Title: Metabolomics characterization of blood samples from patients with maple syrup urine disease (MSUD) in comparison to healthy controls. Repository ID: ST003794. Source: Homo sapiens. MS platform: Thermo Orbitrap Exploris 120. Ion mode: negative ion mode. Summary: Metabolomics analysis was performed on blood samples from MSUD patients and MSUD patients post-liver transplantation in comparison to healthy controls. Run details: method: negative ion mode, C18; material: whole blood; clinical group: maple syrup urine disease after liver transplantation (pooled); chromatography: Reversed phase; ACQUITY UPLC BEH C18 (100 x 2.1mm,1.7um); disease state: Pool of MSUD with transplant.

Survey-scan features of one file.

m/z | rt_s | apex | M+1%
253.9992 | 33 | 2.8e5 | -
228.0853 | 33 | 2.6e5 | -
218.1033 | 33 | 2.5e5 | -
262.0697 | 33 | 2.1e5 | -
176.0274 | 33 | 2.0e5 | -
192.0013 | 33 | 2.0e5 | -
330.8980 | 33 | 1.9e5 | -
181.0507 | 33 | 1.9e5 | -
165.0404 | 33 | 1.7e5 | -
205.0353 | 33 | 1.5e5 | -
197.0680 | 33 | 1.4e5 | -
171.0079 | 33 | 1.3e5 | -
208.9638 | 33 | 1.2e5 | -
218.0225 | 33 | 9.6e4 | -
186.0384 | 33 | 8.7e4 | -
434.9480 | 34 | 4.0e5 | -
335.0348 | 34 | 3.3e5 | -
263.0408 | 34 | 2.2e5 | -
291.0075 | 34 | 2.0e5 | -
443.9156 | 34 | 1.9e5 | -
284.0987 | 34 | 1.8e5 | -
147.0663 | 34 | 1.6e5 | -
151.0262 | 34 | 1.4e5 | -
436.9462 | 34 | 1.3e5 | -
340.8636 | 34 | 1.3e5 | -
402.8330 | 34 | 1.2e5 | -
280.9787 | 34 | 1.2e5 | -
428.8750 | 34 | 1.2e5 | -
352.0103 | 34 | 9.7e4 | -
298.7518 | 34 | 9.0e4 | -
372.8434 | 34 | 8.9e4 | -
102.9568 | 34 | 6.6e5 | -
338.9887 | 34 | 5.8e5 | -
187.0419 | 34 | 5.7e5 | -
148.0438 | 34 | 5.2e5 | -
254.9679 | 34 | 4.7e5 | -
418.9742 | 34 | 4.7e5 | -
146.9831 | 34 | 4.2e5 | -
410.9035 | 34 | 3.8e5 | -
112.8961 | 34 | 2.9e5 | -
217.0366 | 34 | 2.7e5 | -
403.0004 | 34 | 2.4e5 | -
412.9011 | 34 | 2.1e5 | -
290.8794 | 34 | 2.0e5 | -
318.7202 | 34 | 1.8e5 | -
300.7489 | 34 | 1.7e5 | -
370.8849 | 34 | 1.6e5 | -
243.0092 | 34 | 1.5e5 | -
295.0672 | 34 | 1.4e5 | -
408.9674 | 34 | 1.3e5 | -
424.9415 | 34 | 1.2e5 | -
464.9635 | 34 | 1.2e5 | -
256.7671 | 34 | 1.2e5 | -
168.8577 | 34 | 1.2e5 | -
334.6941 | 34 | 1.2e5 | -
266.8349 | 34 | 1.1e5 | -
404.8303 | 34 | 1.1e5 | -
274.9053 | 34 | 1.1e5 | -
242.9233 | 34 | 1.1e5 | -
470.8594 | 34 | 1.0e5 | -
687.0564 | 34 | 9.7e4 | -
75.0088 | 34 | 9.7e4 | -
295.0842 | 34 | 9.3e4 | -
461.8868 | 34 | 9.0e4 | -
164.9540 | 34 | 8.6e4 | -
612.1477 | 34 | 7.4e4 | -
650.1037 | 34 | 6.9e4 | -
352.9449 | 34 | 7.0e5 | -
302.9079 | 34 | 6.9e5 | -
312.9266 | 34 | 6.5e5 | -
366.9862 | 34 | 5.5e5 | -
120.0316 | 34 | 4.1e5 | -
328.1073 | 34 | 3.5e5 | -
288.8822 | 34 | 2.5e5 | -
141.0205 | 34 | 2.5e5 | -
386.8588 | 34 | 2.2e5 | -
304.8561 | 34 | 2.1e5 | -
199.0224 | 34 | 2.0e5 | -
316.7229 | 34 | 2.0e5 | -
194.9467 | 34 | 1.9e5 | -
217.0120 | 34 | 1.9e5 | -
492.9067 | 34 | 1.8e5 | -
306.8533 | 34 | 1.7e5 | -
298.9110 | 34 | 1.7e5 | -
348.8377 | 34 | 1.6e5 | -
197.9399 | 34 | 1.5e5 | -
364.8117 | 34 | 1.5e5 | -
185.0432 | 34 | 1.5e5 | -
353.0063 | 34 | 1.4e5 | -
362.8144 | 34 | 1.4e5 | -
314.7258 | 34 | 1.4e5 | -
148.9801 | 34 | 1.4e5 | -
181.9660 | 34 | 1.4e5 | -
332.6969 | 34 | 1.3e5 | -
260.7612 | 34 | 1.3e5 | -
246.0208 | 34 | 1.3e5 | -
291.0834 | 34 | 1.3e5 | -
476.9325 | 34 | 1.3e5 | -
322.0005 | 34 | 1.3e5 | -
268.1038 | 34 | 1.2e5 | -
280.8115 | 34 | 1.2e5 | -
340.7673 | 34 | 1.1e5 | -
240.7932 | 34 | 1.1e5 | -
314.8849 | 34 | 1.1e5 | -
243.0389 | 34 | 1.1e5 | -
325.1618 | 34 | 1.1e5 | -
448.9874 | 34 | 1.0e5 | -
240.9920 | 34 | 9.5e4 | -
387.9551 | 34 | 9.2e4 | -
172.9858 | 34 | 9.1e4 | -
532.9248 | 34 | 8.9e4 | -
186.0174 | 34 | 8.7e4 | -
256.9660 | 34 | 8.6e4 | -
468.8623 | 34 | 7.9e4 | -
376.9634 | 34 | 7.3e4 | -
298.7569 | 34 | 7.3e4 | -
330.6997 | 34 | 7.2e4 | -
67.2721 | 34 | 6.9e4 | -
369.9829 | 34 | 5.3e5 | -
229.0694 | 34 | 5.1e5 | -
298.1144 | 34 | 4.8e5 | -
180.0595 | 34 | 4.7e5 | 20
305.0231 | 34 | 4.6e5 | -
199.0588 | 34 | 3.8e5 | -
271.1034 | 34 | 3.2e5 | -
376.9447 | 34 | 3.1e5 | -
209.0043 | 34 | 3.0e5 | -
78.9590 | 34 | 2.2e5 | -
404.9585 | 34 | 2.2e5 | -
388.8563 | 34 | 2.1e5 | -
101.9338 | 34 | 2.0e5 | -
164.0115 | 34 | 1.9e5 | -
175.0143 | 34 | 1.8e5 | -
154.9283 | 34 | 1.7e5 | -
329.1093 | 34 | 1.7e5 | -
354.9430 | 34 | 1.7e5 | -
360.9708 | 34 | 1.6e5 | -
258.7643 | 34 | 1.6e5 | -
396.9269 | 34 | 1.5e5 | -
346.8405 | 34 | 1.4e5 | -
230.0468 | 34 | 1.3e5 | -
239.9973 | 34 | 1.1e5 | -
486.8335 | 34 | 1.0e5 | -
141.0217 | 34 | 9.8e4 | -
360.8664 | 34 | 9.3e4 | -
440.9191 | 34 | 9.0e4 | -
368.9846 | 34 | 8.7e4 | -
435.0313 | 34 | 8.4e4 | -
380.7859 | 34 | 8.0e4 | -
206.0023 | 34 | 7.4e4 | -
73.0295 | 34 | 7.3e4 | -
311.1462 | 34 | 6.4e4 | -
118.0510 | 35 | 6.4e5 | -
104.0353 | 35 | 4.6e5 | -
338.1458 | 35 | 4.0e5 | -
286.9340 | 35 | 3.5e5 | -
394.9295 | 35 | 3.0e5 | -
181.0719 | 35 | 2.6e5 | -
141.0133 | 35 | 2.3e5 | -
325.1254 | 35 | 2.0e5 | -
305.1050 | 35 | 1.7e5 | -
516.9511 | 35 | 1.5e5 | -
245.0433 | 35 | 1.4e5 | -
268.0759 | 35 | 1.4e5 | -
242.7902 | 35 | 1.4e5 | -
229.0118 | 35 | 1.3e5 | -
184.8316 | 35 | 1.3e5 | -
508.8805 | 35 | 1.3e5 | -
191.9835 | 35 | 1.2e5 | -
384.9590 | 35 | 1.0e5 | -
368.8929 | 35 | 9.7e4 | -
238.0391 | 35 | 9.1e4 | -
324.7934 | 35 | 9.1e4 | -
290.8613 | 35 | 8.7e4 | -
226.9494 | 35 | 8.1e4 | -
398.8224 | 35 | 8.1e4 | -
257.9344 | 35 | 7.9e4 | -
184.9858 | 35 | 7.5e4 | -
104.9539 | 35 | 2.9e5 | -
162.9570 | 35 | 2.9e5 | -
276.0773 | 35 | 2.5e5 | -
338.9691 | 35 | 1.9e5 | -
91.0286 | 35 | 1.9e5 | -
450.9222 | 35 | 1.8e5 | -
218.9945 | 35 | 1.6e5 | -
242.1010 | 35 | 1.5e5 | -
131.9443 | 35 | 1.5e5 | -
484.8361 | 35 | 1.4e5 | -
182.8345 | 35 | 1.4e5 | -
302.7461 | 35 | 1.3e5 | -
294.9604 | 35 | 1.2e5 | -
112.8972 | 35 | 1.1e5 | -
348.9982 | 35 | 1.1e5 | -
281.1243 | 35 | 9.8e4 | -
322.9952 | 35 | 9.8e4 | -
376.8402 | 35 | 9.3e4 | -
278.9865 | 35 | 9.2e4 | -
392.9374 | 35 | 9.2e4 | -
190.9883 | 35 | 9.2e4 | -
145.0268 | 35 | 8.6e4 | -
334.1257 | 35 | 8.0e4 | -
172.0018 | 35 | 7.9e4 | -
314.9057 | 35 | 7.2e4 | -
244.7873 | 35 | 6.0e4 | -
218.0332 | 35 | 5.0e5 | -
96.9221 | 35 | 3.6e5 | -
217.0484 | 35 | 3.2e5 | -
178.9727 | 35 | 2.6e5 | -
170.9022 | 35 | 2.4e5 | -
459.8897 | 35 | 2.0e5 | -
215.0731 | 35 | 1.9e5 | -
272.9082 | 35 | 1.6e5 | -
298.9499 | 35 | 1.4e5 | -
467.9601 | 35 | 1.4e5 | -
396.8878 | 35 | 1.3e5 | -
206.0105 | 35 | 1.1e5 | -
229.0579 | 35 | 1.0e5 | -
192.9585 | 35 | 8.0e4 | -
367.9897 | 35 | 7.7e4 | -
372.8823 | 35 | 1.5e5 | -
215.0258 | 35 | 1.5e5 | -
71.0502 | 35 | 1.4e5 | -
260.9805 | 35 | 8.8e4 | -
213.0493 | 35 | 8.8e4 | -
226.8163 | 35 | 8.7e4 | -
232.9206 | 35 | 7.6e4 | -
398.8853 | 35 | 7.2e4 | -
373.2093 | 36 | 2.2e5 | -
190.0431 | 36 | 2.1e5 | -
282.8089 | 36 | 1.3e5 | -
445.9129 | 36 | 9.8e4 | -
201.1245 | 36 | 9.5e4 | -
203.0297 | 36 | 6.5e4 | -
206.0169 | 36 | 2.3e5 | -
98.9392 | 36 | 1.0e5 | -
326.0415 | 36 | 8.4e4 | -
102.9320 | 36 | 5.7e4 | -
116.0730 | 36 | 5.1e4 | -
188.0460 | 36 | 7.0e5 | -
310.0675 | 36 | 1.8e5 | -
181.0719 | 36 | 1.6e5 | -
408.0444 | 36 | 1.1e5 | -
281.0514 | 36 | 8.7e4 | -
216.0468 | 36 | 7.4e4 | -
310.9344 | 36 | 6.6e4 | -
113.0244 | 37 | 4.5e5 | -
166.0510 | 37 | 2.7e5 | -
186.0456 | 37 | 1.6e5 | -
230.0626 | 37 | 1.5e5 | -
146.0347 | 37 | 1.2e5 | -
294.0936 | 37 | 1.1e5 | -
136.0265 | 37 | 9.4e4 | -
186.8869 | 37 | 9.4e4 | -
202.9874 | 37 | 8.6e4 | -
215.0275 | 37 | 8.3e4 | -
243.9680 | 37 | 7.6e4 | -
215.0519 | 37 | 7.2e4 | -
74.9619 | 37 | 6.5e4 | -
221.9844 | 37 | 6.2e4 | -
295.1035 | 37 | 2.9e5 | -
212.9270 | 37 | 9.3e4 | -
563.1833 | 37 | 9.1e4 | -
105.0193 | 37 | 8.0e4 | -
156.0279 | 37 | 7.7e4 | -
166.9937 | 37 | 1.5e5 | -
217.0366 | 37 | 1.5e5 | -
156.9951 | 37 | 1.1e5 | -
435.0313 | 37 | 6.6e4 | -
163.8403 | 37 | 5.9e4 | -
210.9313 | 38 | 2.9e5 | -
431.9277 | 38 | 6.6e4 | -
165.8373 | 38 | 6.2e4 | -
254.8846 | 38 | 5.3e4 | -
211.9292 | 38 | 3.5e5 | -
99.0064 | 38 | 2.7e5 | -
171.9469 | 38 | 1.7e5 | -
303.9612 | 38 | 6.7e4 | -
156.9960 | 38 | 1.1e5 | -
414.9559 | 38 | 9.0e4 | -
189.8818 | 38 | 8.4e4 | -
318.9743 | 38 | 6.7e4 | -
84.9907 | 38 | 5.1e4 | -
88.0404 | 38 | 6.5e5 | -
213.9263 | 38 | 1.4e5 | -
187.8847 | 38 | 9.8e4 | -
92.9280 | 39 | 6.4e5 | -
316.9790 | 39 | 1.4e5 | -
278.9291 | 39 | 7.8e4 | -
366.1089 | 39 | 3.3e5 | -
317.9768 | 39 | 2.2e5 | -
332.9530 | 39 | 1.5e5 | -
228.9935 | 39 | 1.4e5 | -
80.0016 | 39 | 1.0e5 | -
415.9538 | 39 | 9.3e4 | -
99.0087 | 39 | 7.7e4 | -
293.9324 | 39 | 5.0e4 | -
138.0560 | 39 | 2.8e5 | 14
93.0207 | 39 | 2.4e5 | -
184.0591 | 39 | 7.9e4 | -
152.0717 | 39 | 6.0e4 | -
333.9509 | 40 | 1.9e5 | -
279.0390 | 40 | 1.3e5 | -
187.0976 | 40 | 1.3e5 | -
143.0714 | 40 | 8.7e4 | -
98.9668 | 40 | 8.6e4 | -
136.0346 | 40 | 7.1e4 | -
299.1379 | 40 | 6.1e4 | -
136.8917 | 40 | 5.1e5 | -
373.2093 | 40 | 2.5e5 | 16
182.0459 | 40 | 2.4e5 | -
218.1034 | 40 | 2.4e5 | -
181.0506 | 40 | 2.2e5 | -
135.8948 | 40 | 2.1e5 | -
157.9010 | 40 | 1.8e5 | -
248.0235 | 40 | 1.4e5 | -
278.9814 | 40 | 2.9e5 | -
310.0505 | 40 | 9.3e4 | -
151.0513 | 40 | 8.0e4 | -
173.9866 | 40 | 7.4e4 | -
239.0326 | 40 | 6.3e4 | -
177.0227 | 40 | 6.2e4 | -
203.0495 | 40 | 6.1e4 | -
177.9682 | 40 | 5.8e5 | -
190.0543 | 40 | 3.7e5 | 10
293.0316 | 40 | 1.2e5 | -
234.9567 | 40 | 9.6e4 | 14
281.9712 | 40 | 8.9e4 | -
359.1249 | 40 | 7.1e4 | -
95.0251 | 40 | 5.4e4 | -
159.9392 | 41 | 4.9e5 | -
174.9547 | 41 | 2.2e5 | -
147.9588 | 41 | 1.7e5 | -
164.0717 | 41 | 5.9e5 | 11
161.9867 | 41 | 3.5e5 | -
161.9356 | 41 | 2.1e5 | -
272.0991 | 41 | 1.5e5 | -
230.0126 | 41 | 1.1e5 | -
186.0228 | 41 | 1.0e5 | -
255.0875 | 41 | 8.5e4 | -
142.9250 | 41 | 7.0e4 | -
99.9257 | 41 | 5.7e4 | -
246.0282 | 41 | 5.1e4 | -
418.1290 | 41 | 5.0e4 | -
190.0544 | 41 | 5.7e5 | 6
307.0473 | 41 | 4.8e5 | 12
306.0494 | 41 | 2.6e5 | 13
378.1205 | 41 | 8.0e4 | -
121.0295 | 41 | 7.0e4 | -
242.9773 | 41 | 6.8e4 | -
292.0338 | 41 | 6.6e4 | -
289.9797 | 41 | 6.5e4 | -
283.0028 | 41 | 5.3e4 | -
118.9269 | 41 | 1.1e5 | -
132.9002 | 42 | 8.2e4 | -
238.9128 | 42 | 3.0e5 | -
194.9059 | 42 | 1.6e5 | -
112.0153 | 42 | 6.9e4 | -
137.8919 | 42 | 6.7e4 | -
117.9287 | 42 | 5.2e5 | -
114.9341 | 42 | 2.4e5 | -
118.9269 | 42 | 1.3e5 | -
162.9339 | 43 | 5.3e4 | -
214.8594 | 43 | 1.1e5 | -
114.9341 | 43 | 2.2e5 | -
120.0316 | 44 | 3.6e5 | -
117.9287 | 44 | 4.7e5 | -
160.0377 | 44 | 2.0e5 | -
218.8520 | 44 | 7.0e4 | -
220.9602 | 45 | 3.3e5 | -
176.9501 | 45 | 1.2e5 | -
159.9392 | 45 | 4.8e5 | -
237.9164 | 45 | 6.3e4 | -
217.8539 | 45 | 2.5e5 | -
114.9341 | 45 | 2.1e5 | -
162.8935 | 46 | 5.5e4 | -
160.0377 | 46 | 1.8e5 | -
127.0013 | 47 | 2.1e5 | 5
156.9909 | 47 | 2.7e5 | -
174.9547 | 47 | 2.7e5 | -
114.9341 | 47 | 2.0e5 | -
159.9392 | 48 | 4.2e5 | -
147.9588 | 48 | 1.6e5 | -
136.8917 | 48 | 2.0e5 | -
66.0098 | 48 | 1.9e5 | -
130.9442 | 49 | 1.1e5 | -
117.9287 | 49 | 4.4e5 | -
164.0717 | 49 | 3.1e5 | -
161.0456 | 50 | 1.5e5 | -
166.9937 | 50 | 1.4e5 | -
120.0316 | 50 | 3.5e5 | -
121.0303 | 51 | 4.9e4 | -
160.0377 | 51 | 2.1e5 | -
114.9341 | 51 | 1.7e5 | -
89.0244 | 52 | 4.3e5 | -
80.9168 | 52 | 6.8e5 | -
176.9501 | 53 | 1.1e5 | -
235.9665 | 53 | 5.8e4 | -
134.8946 | 53 | 4.0e5 | -
89.0244 | 54 | 4.3e5 | -
134.8947 | 54 | 4.1e5 | -
